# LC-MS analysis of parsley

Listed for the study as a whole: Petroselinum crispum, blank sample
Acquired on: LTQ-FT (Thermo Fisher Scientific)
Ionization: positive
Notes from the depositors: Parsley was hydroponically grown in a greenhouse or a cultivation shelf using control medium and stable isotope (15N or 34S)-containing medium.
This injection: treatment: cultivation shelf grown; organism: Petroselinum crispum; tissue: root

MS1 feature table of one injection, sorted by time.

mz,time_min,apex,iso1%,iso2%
614.3403,81.76,4.5e4,-,-
691.1296,81.76,3.7e4,-,-
419.2177,81.79,5.4e4,29,-
614.3042,81.79,3.8e4,-,-
691.0894,81.79,3.4e4,-,-
614.3272,81.84,4.7e4,-,-
537.3326,81.87,4.2e4,29,-
552.8913,81.87,3.9e4,-,-
614.3141,81.92,4.4e4,-,-
691.1005,81.92,3.5e4,-,-
517.1855,82.07,5.2e4,28,-
728.2701,82.07,3.0e4,47,-
482.3239,82.37,8.4e4,23,-
552.9010,82.37,3.6e4,-,-
956.3488,82.44,5.6e4,65,23
203.0335,82.53,4.6e4,-,-
633.4256,82.59,5.0e4,37,-
552.8870,82.59,4.1e4,-,-
272.0996,82.59,3.2e4,-,-
203.0334,82.62,9.2e4,16,-
614.3142,82.62,5.6e4,-,-
552.8796,82.65,4.8e4,-,-
327.2712,82.70,3.6e4,-,-
341.2505,82.70,2.9e4,-,-
614.3281,82.73,6.2e4,-,-
552.8971,82.73,5.2e4,-,-
691.1162,82.73,5.1e4,-,-
244.0603,82.73,3.9e4,-,-
502.6315,82.73,3.6e4,-,-
203.0338,82.75,1.1e5,14,-
614.3381,82.75,6.3e4,-,-
502.6425,82.75,3.6e4,-,-
1124.1132,82.80,4.1e4,-,-
1127.6364,82.80,3.9e4,-,-
583.3808,82.80,3.9e4,49,-
1122.3593,82.80,3.8e4,-,-
614.3053,82.82,7.9e4,-,-
502.6151,82.82,4.5e4,-,-
519.2121,82.82,4.2e4,40,-
789.8119,82.82,3.9e4,-,-
